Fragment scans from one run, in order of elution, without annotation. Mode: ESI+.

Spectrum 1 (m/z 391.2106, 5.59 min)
{121.064: 12.8, 135.080: 43.7, 159.079: 9.8, 160.087: 10.3, 161.095: 36.5, 185.095: 29.0, 187.111: 19.0, 223.110: 9.8, 237.125: 19.6, 238.133: 13.8, 249.125: 20.9, 251.140: 13.1, 265.157: 41.3, 279.173: 29.1, 280.180: 100.0, 281.185: 20.7, 291.174: 11.2, 355.189: 12.4}

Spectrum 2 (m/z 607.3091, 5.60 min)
{164.067: 8.8, 166.084: 12.6, 180.101: 100.0, 181.104: 16.4, 258.131: 8.7, 287.136: 8.4, 299.141: 8.6, 301.153: 56.9, 302.155: 16.7, 303.167: 12.8, 305.149: 12.6, 313.121: 9.6, 315.132: 46.3, 316.134: 13.8, 317.147: 47.0, 318.155: 13.0, 482.232: 20.0, 605.292: 8.3}

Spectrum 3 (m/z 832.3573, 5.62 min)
{124.075: 3.1, 180.102: 100.0, 181.104: 11.3, 303.169: 56.2, 304.172: 10.2, 305.183: 3.9, 403.095: 9.6, 528.179: 7.5, 530.193: 9.4}

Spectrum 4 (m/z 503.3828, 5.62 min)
{114.091: 31.4, 115.094: 2.0, 119.086: 1.7, 131.117: 22.1, 132.120: 2.0, 145.101: 2.0, 147.114: 2.1, 165.068: 2.9, 180.100: 13.4, 181.105: 1.8, 243.166: 1.6, 277.077: 5.7, 303.167: 2.1, 309.257: 1.8, 355.261: 4.7, 485.372: 2.5, 501.362: 1.7, 503.383: 100.0}

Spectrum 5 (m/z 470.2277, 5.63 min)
{136.074: 3.1, 164.070: 3.4, 180.045: 3.1, 180.101: 7.6, 181.102: 3.3, 285.119: 3.1, 327.130: 3.6, 345.143: 100.0, 346.146: 21.0, 347.105: 29.8, 347.146: 3.8, 348.108: 5.7}

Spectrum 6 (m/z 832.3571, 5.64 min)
{124.075: 4.1, 180.102: 100.0, 181.104: 12.2, 303.170: 71.7, 304.172: 13.5, 305.180: 4.4, 403.093: 7.9, 528.179: 7.4, 530.193: 12.4, 531.197: 3.5}

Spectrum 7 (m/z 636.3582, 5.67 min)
{98.058: 6.0, 132.101: 9.5, 166.086: 12.5, 180.101: 13.6, 183.147: 10.5, 187.143: 44.6, 209.127: 12.1, 210.129: 6.0, 211.143: 100.0, 212.145: 16.9, 215.139: 27.1, 233.149: 8.8, 239.137: 38.3, 240.141: 5.9, 257.148: 29.7, 258.152: 8.1, 380.217: 6.3, 636.364: 5.6}

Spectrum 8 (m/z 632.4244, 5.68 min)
{131.119: 14.1, 149.105: 11.0, 150.092: 12.9, 166.087: 13.5, 180.101: 22.0, 187.144: 30.8, 209.128: 100.0, 210.130: 22.0, 211.144: 62.4, 215.137: 12.0, 227.137: 13.5, 239.137: 19.8, 245.148: 22.3, 257.147: 14.3, 388.285: 12.5, 394.272: 14.0, 412.284: 17.0, 632.422: 25.0}

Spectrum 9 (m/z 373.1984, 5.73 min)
{107.082: 42.8, 128.063: 34.5, 135.081: 57.4, 145.098: 100.0, 147.118: 41.6, 157.101: 36.0, 159.116: 55.7, 167.143: 43.1, 173.064: 36.5, 173.131: 50.6, 183.116: 35.3, 199.144: 74.6, 210.134: 61.2, 231.169: 34.5, 255.179: 36.8, 313.165: 37.5, 355.262: 46.6, 356.268: 35.8}

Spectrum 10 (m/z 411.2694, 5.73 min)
{114.065: 9.5, 166.094: 20.8, 184.108: 11.1, 206.080: 14.1, 229.128: 18.6, 243.150: 9.5, 263.080: 100.0, 264.082: 24.5, 281.091: 25.5, 288.125: 10.6, 291.072: 17.4, 301.150: 22.1, 309.082: 17.7, 343.164: 69.8, 344.167: 24.8, 385.083: 11.3, 403.093: 28.7, 411.270: 45.3}

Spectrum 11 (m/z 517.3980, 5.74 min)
{128.106: 12.6, 145.132: 44.1, 146.135: 3.7, 147.118: 1.6, 163.107: 1.5, 163.146: 1.6, 180.100: 4.3, 199.146: 1.8, 227.141: 2.1, 277.076: 6.1, 337.252: 2.6, 355.261: 2.5, 499.386: 2.3, 501.404: 3.2, 515.376: 2.1, 517.398: 100.0}

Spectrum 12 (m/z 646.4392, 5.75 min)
{128.106: 6.4, 145.133: 4.3, 164.107: 9.0, 167.081: 4.4, 180.100: 7.0, 222.160: 5.5, 223.143: 100.0, 224.145: 13.6, 241.153: 10.1, 259.164: 17.5, 303.169: 5.8, 343.162: 5.5, 353.237: 4.8, 388.283: 4.2, 389.286: 5.9, 394.271: 6.0, 412.284: 6.4, 646.439: 12.4}

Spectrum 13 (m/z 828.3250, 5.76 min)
{126.090: 3.0, 180.100: 48.9, 181.106: 3.1, 301.153: 100.0, 302.157: 23.6, 303.166: 23.9, 305.181: 3.5, 391.092: 3.2, 403.093: 17.7, 404.096: 3.5, 427.242: 3.2, 528.179: 13.1, 529.177: 3.5}

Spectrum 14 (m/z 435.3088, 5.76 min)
{145.100: 65.1, 148.075: 47.1, 149.096: 38.0, 165.070: 100.0, 180.101: 56.7, 181.053: 41.8, 182.063: 74.8, 182.092: 39.4, 183.082: 82.9, 183.113: 49.0, 251.178: 62.7, 255.208: 36.8, 277.077: 44.9, 317.147: 53.6, 343.165: 74.3, 399.290: 47.4, 420.199: 48.3, 433.226: 38.7}

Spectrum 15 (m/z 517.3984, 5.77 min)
{128.106: 14.3, 145.099: 1.6, 145.133: 47.9, 146.136: 3.9, 159.114: 1.4, 180.101: 2.4, 355.260: 2.1, 499.384: 1.9, 517.399: 100.0}

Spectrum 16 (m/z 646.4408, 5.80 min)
{128.106: 3.7, 145.133: 8.8, 164.106: 7.8, 180.101: 3.8, 222.159: 5.5, 223.143: 100.0, 224.146: 16.0, 241.154: 6.8, 259.164: 8.5, 388.283: 6.0, 394.271: 6.2, 412.283: 9.5, 413.288: 3.2, 454.295: 3.9, 484.304: 4.1, 556.406: 4.1, 646.440: 14.4}

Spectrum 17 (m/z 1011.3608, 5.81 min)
{124.074: 4.7, 180.101: 66.8, 181.104: 8.4, 303.169: 100.0, 304.171: 21.3, 412.053: 7.3, 572.115: 5.2, 584.114: 55.3, 585.115: 13.3, 586.113: 8.1, 709.196: 32.8, 710.202: 11.0, 711.208: 6.7}

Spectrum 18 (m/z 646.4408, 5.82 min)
{126.091: 3.5, 128.106: 4.2, 145.133: 8.3, 164.107: 6.5, 180.102: 5.6, 222.160: 5.9, 223.143: 100.0, 224.146: 18.5, 241.154: 10.3, 259.163: 9.5, 260.168: 3.4, 388.280: 4.2, 394.273: 8.2, 395.280: 4.1, 412.284: 7.5, 454.295: 4.5, 484.305: 4.1, 646.442: 15.6}

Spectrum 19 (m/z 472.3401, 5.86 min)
{135.081: 37.5, 147.081: 20.9, 147.117: 23.5, 149.093: 22.9, 161.132: 48.5, 166.087: 18.3, 180.100: 20.6, 182.063: 14.6, 201.163: 16.2, 255.209: 22.9, 273.219: 100.0, 274.223: 19.4, 343.164: 23.3, 345.150: 15.2, 412.321: 30.9, 443.310: 18.4, 469.339: 17.5, 470.325: 15.9}

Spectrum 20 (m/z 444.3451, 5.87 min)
{136.035: 6.9, 137.095: 8.1, 147.115: 11.7, 148.071: 7.0, 151.111: 7.4, 163.149: 8.0, 211.145: 7.4, 255.201: 8.1, 274.226: 8.0, 285.161: 7.1, 295.213: 7.2, 327.095: 9.7, 343.161: 11.8, 344.165: 7.8, 355.259: 8.6, 441.314: 6.8, 442.329: 8.0, 444.345: 100.0}

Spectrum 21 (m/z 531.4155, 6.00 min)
{107.084: 2.0, 123.116: 2.2, 142.122: 14.6, 143.122: 2.4, 159.119: 3.3, 159.149: 54.7, 160.153: 6.8, 161.132: 2.4, 162.132: 2.2, 180.103: 2.3, 184.075: 2.1, 185.136: 2.3, 227.139: 3.1, 337.251: 2.4, 355.264: 3.0, 409.177: 4.7, 529.396: 3.6, 531.415: 100.0}

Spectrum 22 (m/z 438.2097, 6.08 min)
{141.070: 4.3, 164.070: 5.1, 165.035: 5.9, 165.068: 11.3, 166.084: 4.3, 173.130: 6.7, 180.101: 4.8, 181.054: 18.3, 182.063: 42.7, 183.080: 100.0, 184.084: 24.7, 199.064: 4.4, 238.128: 7.9, 242.120: 5.1, 277.153: 4.2, 279.074: 6.1, 364.125: 5.2, 438.210: 4.4}

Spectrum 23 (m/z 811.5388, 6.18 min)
{323.237: 23.7, 351.233: 60.9, 352.241: 16.8, 353.249: 23.6, 354.252: 10.1, 369.243: 67.2, 370.246: 23.8, 371.259: 33.3, 372.257: 12.7, 387.253: 100.0, 388.259: 26.2, 389.268: 40.3, 390.275: 15.5, 405.264: 34.0, 406.266: 11.0, 407.246: 10.7, 407.281: 23.2, 408.280: 11.0}

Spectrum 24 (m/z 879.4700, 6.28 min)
{139.039: 8.9, 155.072: 5.6, 283.060: 9.0, 289.156: 49.4, 290.160: 13.5, 301.073: 19.9, 301.154: 5.4, 423.107: 7.7, 465.231: 5.9, 508.246: 8.0, 589.226: 18.1, 631.316: 76.6, 632.318: 30.1, 633.328: 21.7, 634.331: 7.4, 756.409: 5.5, 877.448: 6.6, 879.469: 100.0}

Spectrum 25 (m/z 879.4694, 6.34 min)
{133.067: 5.1, 139.039: 5.2, 180.104: 5.9, 289.155: 24.3, 303.162: 5.2, 439.184: 7.4, 456.309: 6.5, 508.244: 14.3, 571.209: 5.9, 589.220: 7.6, 631.316: 87.8, 631.409: 5.8, 632.320: 43.6, 633.327: 17.1, 634.336: 4.8, 755.389: 5.9, 756.400: 6.8, 879.472: 100.0}

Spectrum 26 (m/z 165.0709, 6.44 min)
{103.052: 7.5, 107.070: 7.4, 115.056: 7.7, 120.080: 7.0, 121.958: 10.5, 137.091: 4.7, 139.056: 10.5, 152.067: 8.8, 163.056: 9.6, 165.069: 100.0}

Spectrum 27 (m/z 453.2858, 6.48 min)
{110.060: 5.0, 133.101: 5.2, 135.119: 6.8, 145.100: 6.3, 147.081: 4.7, 147.117: 7.0, 149.097: 4.6, 161.133: 6.9, 173.128: 4.6, 213.163: 4.9, 295.153: 4.4, 351.247: 9.0, 352.254: 6.7, 375.252: 11.2, 393.266: 11.9, 417.344: 4.4, 451.264: 5.3, 453.285: 100.0}

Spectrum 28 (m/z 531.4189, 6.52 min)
{133.063: 2.9, 142.124: 11.5, 143.132: 2.9, 147.119: 2.8, 149.130: 4.4, 159.076: 2.8, 159.150: 17.9, 160.154: 4.0, 173.124: 3.1, 180.103: 3.6, 184.111: 3.1, 236.151: 6.3, 301.155: 3.1, 343.163: 3.3, 444.363: 3.3, 513.409: 4.3, 529.337: 5.9, 531.420: 100.0}

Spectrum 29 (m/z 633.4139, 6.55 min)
{180.105: 7.2, 200.129: 20.9, 218.142: 10.0, 223.110: 16.3, 228.124: 11.4, 245.155: 7.1, 246.135: 22.5, 345.144: 7.5, 353.250: 14.9, 388.288: 100.0, 389.289: 25.2, 390.294: 8.8, 442.297: 8.6, 502.319: 8.2, 510.222: 13.8, 543.382: 34.2, 544.387: 8.2, 633.412: 16.6}

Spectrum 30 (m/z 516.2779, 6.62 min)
{162.113: 100.0, 163.117: 12.4, 313.160: 5.7, 355.171: 5.5, 457.204: 14.0}

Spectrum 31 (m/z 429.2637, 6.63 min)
{107.084: 26.8, 120.079: 16.2, 121.099: 16.8, 131.087: 22.5, 133.065: 22.7, 133.102: 50.8, 135.119: 19.6, 143.089: 26.9, 145.101: 26.1, 147.117: 37.0, 159.117: 17.9, 169.105: 17.1, 183.120: 19.4, 195.111: 19.9, 213.169: 20.6, 427.248: 39.9, 427.355: 19.8, 429.264: 100.0}

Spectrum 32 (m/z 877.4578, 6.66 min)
{124.080: 4.2, 289.152: 5.4, 368.190: 9.8, 369.189: 3.4, 433.331: 4.2, 464.211: 3.8, 465.224: 4.1, 589.309: 3.7, 629.301: 68.5, 630.306: 24.1, 631.308: 10.7, 682.353: 7.3, 752.379: 4.0, 753.381: 9.6, 754.382: 8.5, 755.391: 4.6, 875.439: 9.7, 877.457: 100.0}

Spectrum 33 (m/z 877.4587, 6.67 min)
{148.081: 3.4, 289.156: 3.5, 322.203: 3.2, 368.191: 7.9, 369.191: 3.3, 449.267: 3.4, 555.253: 3.5, 591.324: 3.5, 629.301: 72.7, 630.303: 47.9, 631.310: 5.0, 682.359: 3.3, 752.374: 4.2, 753.378: 17.0, 754.383: 8.0, 755.381: 8.2, 875.418: 4.8, 877.458: 100.0}

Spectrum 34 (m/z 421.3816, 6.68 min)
{124.075: 28.2, 165.070: 100.0, 182.065: 44.2, 185.134: 29.3, 229.159: 32.9, 241.100: 37.4, 242.107: 31.4, 252.110: 27.6, 277.078: 73.3, 279.082: 35.3, 303.179: 28.0, 304.303: 34.0, 351.235: 35.0, 353.250: 28.2, 363.344: 34.6, 371.258: 31.8, 404.295: 28.0, 421.383: 56.2}

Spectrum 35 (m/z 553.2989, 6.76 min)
{122.026: 17.8, 144.104: 24.9, 147.116: 13.9, 149.133: 12.1, 159.078: 14.5, 164.041: 14.5, 166.086: 16.1, 180.101: 12.0, 184.074: 30.8, 187.146: 16.2, 201.169: 23.4, 249.156: 12.7, 277.086: 15.0, 331.192: 16.4, 373.269: 14.3, 497.339: 27.8, 498.341: 14.2, 553.300: 100.0}

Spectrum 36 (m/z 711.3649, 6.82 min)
{110.071: 30.9, 120.081: 20.3, 156.076: 100.0, 187.146: 83.3, 201.121: 32.9, 215.141: 61.9, 235.119: 35.3, 253.131: 93.8, 260.101: 20.7, 263.104: 25.9, 323.096: 31.2, 343.173: 21.6, 353.105: 20.3, 369.197: 19.3, 372.174: 23.9, 567.257: 38.4, 586.305: 20.1, 666.327: 35.6}

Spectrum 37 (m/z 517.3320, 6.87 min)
{130.087: 14.7, 131.087: 13.0, 144.102: 29.1, 145.135: 12.7, 147.118: 13.8, 187.150: 12.4, 201.131: 11.9, 221.148: 11.8, 235.208: 22.4, 253.220: 21.7, 337.240: 25.7, 360.299: 13.0, 498.343: 19.5, 501.408: 16.5, 503.309: 13.9, 515.308: 15.1, 515.340: 15.5, 517.334: 100.0}

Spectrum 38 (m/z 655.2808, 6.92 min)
{124.075: 1.4, 133.061: 1.5, 166.088: 1.4, 188.148: 1.5, 209.101: 1.7, 238.110: 2.0, 247.095: 1.6, 287.137: 1.6, 291.165: 1.5, 301.154: 1.6, 343.168: 1.8, 362.174: 1.6, 372.312: 1.6, 373.272: 1.5, 596.265: 3.6, 652.372: 1.4, 653.405: 1.4, 655.283: 100.0}

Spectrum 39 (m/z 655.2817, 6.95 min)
{132.084: 4.2, 145.029: 3.0, 161.059: 2.9, 165.090: 2.7, 166.088: 2.8, 181.104: 3.1, 195.110: 2.8, 238.110: 2.7, 277.082: 4.7, 287.167: 2.6, 324.226: 2.6, 325.153: 2.5, 345.165: 2.6, 404.220: 3.3, 595.271: 2.6, 597.277: 3.7, 599.280: 2.9, 655.282: 100.0}

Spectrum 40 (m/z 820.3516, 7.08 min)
{245.155: 4.6, 337.254: 4.7, 355.266: 100.0, 356.269: 26.2, 357.272: 4.0, 373.277: 36.2, 374.280: 11.8, 412.061: 86.6, 413.064: 11.8}

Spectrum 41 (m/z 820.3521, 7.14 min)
{355.266: 38.2, 356.269: 10.7, 373.276: 12.3, 412.061: 100.0, 413.064: 13.1}

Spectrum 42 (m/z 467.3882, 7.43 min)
{114.092: 17.5, 173.131: 3.1, 290.286: 20.6, 291.289: 3.4, 349.324: 100.0, 350.327: 24.6, 351.331: 3.8, 449.374: 5.6}

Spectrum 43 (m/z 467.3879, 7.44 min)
{114.092: 12.1, 290.285: 20.4, 291.290: 3.1, 349.324: 100.0, 350.327: 27.5, 351.331: 7.6, 391.332: 3.8, 449.375: 5.3}

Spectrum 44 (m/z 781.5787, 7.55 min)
{207.141: 3.3, 309.264: 5.9, 319.250: 3.6, 327.275: 9.9, 337.260: 13.7, 338.262: 3.8, 355.270: 65.3, 356.273: 16.7, 357.279: 4.3, 371.267: 4.6, 373.281: 35.6, 374.285: 8.2, 389.237: 6.1, 389.276: 14.8, 390.279: 5.1, 391.293: 100.0, 392.294: 25.9, 393.271: 8.5}

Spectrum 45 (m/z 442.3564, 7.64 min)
{121.103: 22.8, 141.125: 20.9, 142.124: 79.4, 147.114: 32.2, 151.112: 23.1, 159.115: 21.0, 159.150: 100.0, 169.100: 19.8, 199.150: 27.2, 211.148: 19.9, 222.219: 19.9, 322.278: 23.3, 325.323: 60.2, 370.289: 26.2, 399.298: 21.7, 423.308: 27.2, 440.354: 25.1, 442.356: 98.8}

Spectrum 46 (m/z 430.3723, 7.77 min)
{95.086: 5.0, 133.103: 5.3, 135.117: 8.9, 149.131: 9.6, 159.118: 5.2, 163.148: 7.1, 177.127: 3.9, 181.121: 4.6, 189.165: 4.3, 195.141: 4.0, 261.177: 4.8, 268.228: 5.0, 331.229: 4.9, 357.279: 6.7, 395.226: 5.1, 411.226: 4.2, 413.243: 4.0, 430.371: 100.0}

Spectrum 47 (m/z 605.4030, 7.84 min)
{145.102: 15.1, 309.260: 37.9, 310.265: 10.8, 337.255: 15.5, 355.266: 48.4, 356.270: 14.0, 373.277: 24.3, 392.250: 67.3, 392.752: 35.7, 393.253: 11.7, 401.256: 100.0, 401.758: 63.8, 402.260: 22.3, 410.263: 59.8, 410.761: 36.7, 429.235: 16.2, 447.247: 26.1, 605.399: 13.8}

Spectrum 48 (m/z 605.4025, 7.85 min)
{309.261: 38.2, 310.263: 12.0, 337.256: 16.3, 355.266: 53.6, 356.269: 15.1, 373.277: 27.3, 392.250: 71.1, 392.753: 39.2, 393.254: 13.7, 401.256: 100.0, 401.758: 42.3, 402.257: 16.4, 410.263: 43.2, 410.762: 30.6, 429.235: 14.2, 430.239: 9.0, 447.245: 24.6, 605.399: 13.8}

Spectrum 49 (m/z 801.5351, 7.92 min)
{411.256: 100.0, 412.258: 24.2, 413.269: 20.2, 414.272: 4.5}

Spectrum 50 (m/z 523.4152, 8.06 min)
{128.106: 3.9, 165.072: 4.4, 277.080: 11.2, 279.077: 3.3, 304.302: 11.8, 363.340: 100.0, 364.342: 26.0, 365.346: 4.8}

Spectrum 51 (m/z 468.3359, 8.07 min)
{121.102: 4.0, 135.117: 3.4, 174.112: 6.9, 248.239: 15.1, 262.254: 5.8, 308.260: 100.0, 309.263: 23.1, 310.271: 4.5, 466.370: 4.0}

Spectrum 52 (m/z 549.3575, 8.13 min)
{96.069: 2.5, 103.040: 2.4, 121.103: 3.2, 125.072: 6.0, 131.088: 2.5, 161.133: 3.9, 171.077: 59.7, 172.079: 4.2, 243.213: 2.5, 260.065: 2.8, 411.249: 2.7, 436.259: 2.6, 447.325: 17.7, 448.323: 6.7, 489.335: 3.3, 531.338: 3.4, 547.370: 3.7, 549.359: 100.0}

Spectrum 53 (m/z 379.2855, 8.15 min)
{91.055: 7.8, 131.084: 12.1, 145.103: 10.7, 147.123: 6.8, 149.136: 6.5, 155.070: 9.8, 157.100: 7.1, 159.116: 10.2, 169.102: 7.0, 183.116: 6.6, 195.110: 6.9, 197.133: 9.9, 213.040: 6.8, 236.240: 6.9, 251.185: 6.9, 276.272: 11.6, 278.251: 10.5, 379.286: 100.0}

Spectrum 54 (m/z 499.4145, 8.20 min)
{128.109: 3.2, 280.299: 12.9, 281.306: 4.2, 336.292: 10.7, 337.294: 5.6, 339.339: 100.0, 340.343: 22.3, 341.346: 3.4}

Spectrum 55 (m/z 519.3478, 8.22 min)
{103.039: 2.9, 123.056: 34.8, 124.058: 3.1, 141.067: 76.4, 142.069: 5.6, 417.314: 18.4, 418.318: 6.2, 459.326: 7.5, 460.327: 2.8, 501.336: 6.0, 519.348: 100.0}

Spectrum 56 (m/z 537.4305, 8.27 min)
{150.095: 3.4, 179.096: 8.9, 260.061: 11.8, 304.303: 9.9, 305.306: 3.6, 377.355: 100.0, 378.357: 29.1, 379.359: 3.7}

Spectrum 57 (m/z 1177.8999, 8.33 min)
{339.272: 15.2, 340.275: 4.5, 357.286: 100.0, 357.903: 3.6, 358.287: 75.4, 359.289: 8.5, 375.294: 50.8, 376.297: 11.5, 393.304: 5.0, 767.590: 5.4, 785.604: 27.7, 786.605: 18.2, 787.607: 3.3}

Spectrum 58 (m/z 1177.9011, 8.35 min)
{339.272: 14.3, 340.275: 3.3, 357.286: 100.0, 358.287: 60.6, 359.288: 6.7, 375.294: 38.5, 376.296: 8.8, 393.304: 4.3, 767.589: 4.2, 785.603: 24.3, 786.604: 11.8, 787.608: 3.1}

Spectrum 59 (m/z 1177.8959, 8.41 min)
{339.271: 5.4, 357.283: 100.0, 358.285: 24.1, 359.287: 3.7, 375.292: 15.6, 376.296: 3.9, 785.598: 8.0, 786.601: 4.2}

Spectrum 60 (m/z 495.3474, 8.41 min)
{95.087: 3.8, 103.040: 3.1, 123.056: 34.2, 141.067: 79.9, 142.069: 6.8, 155.084: 3.2, 201.090: 3.3, 290.287: 7.9, 295.265: 2.6, 336.292: 18.4, 337.295: 6.9, 375.306: 3.7, 393.315: 19.7, 394.316: 3.5, 435.323: 8.4, 436.338: 5.3, 477.338: 7.9, 495.347: 100.0}

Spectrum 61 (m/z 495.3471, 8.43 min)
{103.038: 4.8, 123.057: 37.4, 124.058: 4.7, 140.067: 4.8, 141.066: 100.0, 142.070: 5.9, 143.072: 4.0, 183.120: 3.9, 277.255: 3.6, 290.287: 8.8, 336.289: 25.1, 337.301: 3.9, 393.311: 21.0, 394.320: 5.2, 435.328: 14.6, 477.335: 9.5, 478.345: 4.2, 495.347: 97.7}

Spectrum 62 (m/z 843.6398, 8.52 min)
{195.139: 6.2, 243.142: 5.3, 247.173: 6.3, 289.211: 6.0, 301.216: 5.0, 333.243: 9.7, 355.267: 6.8, 357.281: 10.3, 379.304: 6.7, 395.287: 6.2, 397.315: 100.0, 398.320: 30.7, 399.318: 6.0, 415.321: 58.9, 416.326: 18.7, 435.275: 69.8, 436.277: 10.6, 489.297: 9.0}

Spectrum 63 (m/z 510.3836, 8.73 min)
{95.085: 3.6, 119.086: 3.7, 121.104: 3.5, 132.103: 4.5, 135.118: 4.9, 136.063: 7.1, 151.077: 10.0, 170.115: 3.2, 187.115: 3.7, 294.242: 4.4, 304.302: 35.8, 305.305: 8.6, 350.308: 100.0, 351.310: 21.4, 352.319: 3.3, 471.365: 3.2}

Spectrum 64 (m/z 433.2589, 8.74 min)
{93.069: 11.5, 123.054: 19.9, 147.117: 12.3, 157.099: 16.6, 167.083: 13.4, 171.117: 15.4, 175.142: 11.7, 261.186: 10.4, 264.268: 15.3, 329.213: 21.7, 373.232: 10.4, 375.258: 13.2, 383.341: 10.5, 399.333: 11.3, 414.311: 12.2, 417.315: 16.5, 431.241: 23.3, 433.260: 100.0}

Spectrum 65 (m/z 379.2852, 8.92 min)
{95.086: 29.8, 105.070: 55.3, 107.087: 61.2, 119.090: 42.2, 131.085: 28.8, 133.101: 41.4, 135.116: 84.8, 145.103: 26.2, 147.116: 45.0, 149.137: 29.6, 155.071: 41.1, 159.123: 48.6, 173.134: 49.9, 189.160: 28.0, 201.167: 70.5, 203.178: 33.7, 304.307: 24.9, 379.285: 100.0}

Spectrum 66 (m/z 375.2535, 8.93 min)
{93.072: 25.6, 95.086: 14.3, 105.068: 17.9, 119.088: 16.8, 121.100: 18.2, 133.098: 12.0, 149.133: 17.5, 161.132: 23.4, 163.148: 20.0, 173.131: 12.6, 179.085: 16.5, 221.173: 11.5, 247.177: 12.1, 315.235: 24.6, 327.768: 11.4, 337.257: 13.2, 341.283: 14.0, 375.254: 100.0}

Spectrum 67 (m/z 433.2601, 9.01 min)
{121.100: 14.6, 137.135: 8.6, 149.135: 8.5, 160.128: 8.3, 165.089: 9.7, 185.131: 8.9, 189.163: 10.0, 229.166: 8.9, 331.225: 22.4, 332.238: 8.6, 355.223: 12.7, 373.235: 19.4, 375.244: 8.4, 377.296: 10.9, 393.258: 10.4, 415.318: 8.5, 431.242: 9.1, 433.260: 100.0}

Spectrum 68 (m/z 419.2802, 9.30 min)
{109.099: 13.2, 133.106: 8.2, 145.099: 12.5, 148.125: 9.9, 159.118: 8.1, 191.113: 8.6, 205.119: 8.0, 209.133: 9.5, 227.146: 8.0, 307.256: 8.2, 339.236: 8.7, 359.262: 27.1, 360.259: 10.5, 370.311: 25.1, 371.314: 14.7, 387.337: 18.9, 417.264: 49.4, 419.280: 100.0}

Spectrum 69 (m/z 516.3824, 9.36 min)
{95.063: 7.5, 112.087: 6.9, 118.086: 7.3, 123.116: 9.8, 131.083: 6.8, 135.082: 7.1, 154.096: 13.5, 159.115: 7.2, 173.137: 6.7, 177.156: 7.2, 287.147: 7.3, 397.326: 10.3, 457.342: 14.9, 458.354: 6.8, 474.374: 17.5, 498.379: 6.8, 514.353: 7.7, 516.384: 100.0}

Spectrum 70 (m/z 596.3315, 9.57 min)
{107.087: 3.3, 121.102: 3.8, 135.117: 5.4, 137.132: 3.9, 161.087: 4.0, 180.099: 3.6, 219.212: 5.5, 230.050: 13.2, 256.068: 4.5, 301.157: 8.7, 310.108: 3.9, 324.130: 11.2, 325.131: 5.1, 355.291: 5.8, 356.295: 8.2, 436.254: 100.0, 437.258: 26.3, 438.258: 7.7}

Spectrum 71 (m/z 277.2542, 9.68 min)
{105.072: 5.6, 107.085: 8.2, 133.103: 5.2, 145.105: 6.2, 149.022: 14.8, 164.060: 5.0, 165.071: 100.0, 166.074: 14.5, 199.033: 26.6, 201.025: 4.4, 215.089: 6.6, 234.124: 5.5, 239.089: 7.8, 240.096: 9.6, 241.102: 48.0, 241.140: 5.3, 242.109: 21.1, 243.109: 8.1}

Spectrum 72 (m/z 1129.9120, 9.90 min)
{149.133: 3.5, 195.139: 3.1, 209.155: 3.1, 263.203: 3.1, 323.276: 4.6, 341.287: 12.8, 342.290: 3.2, 359.299: 100.0, 360.302: 24.9, 361.304: 3.5}

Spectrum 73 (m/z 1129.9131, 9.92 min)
{149.134: 3.4, 195.139: 3.1, 323.276: 4.4, 341.287: 12.1, 342.290: 3.7, 359.299: 100.0, 360.302: 22.1}

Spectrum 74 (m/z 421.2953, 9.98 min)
{123.081: 5.2, 145.104: 8.2, 147.124: 5.7, 149.131: 12.1, 163.147: 6.0, 165.095: 5.2, 187.151: 6.1, 221.104: 5.7, 227.183: 6.5, 229.155: 5.4, 266.955: 5.6, 269.174: 6.0, 275.149: 5.5, 278.227: 6.5, 316.238: 6.2, 361.272: 12.6, 419.273: 5.9, 421.295: 100.0}

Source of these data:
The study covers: Homo sapiens, Rattus norvegicus
Instrument: maXis
Preparation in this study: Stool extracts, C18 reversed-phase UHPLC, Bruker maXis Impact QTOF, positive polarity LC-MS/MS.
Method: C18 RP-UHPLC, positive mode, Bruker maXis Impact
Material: stool
Data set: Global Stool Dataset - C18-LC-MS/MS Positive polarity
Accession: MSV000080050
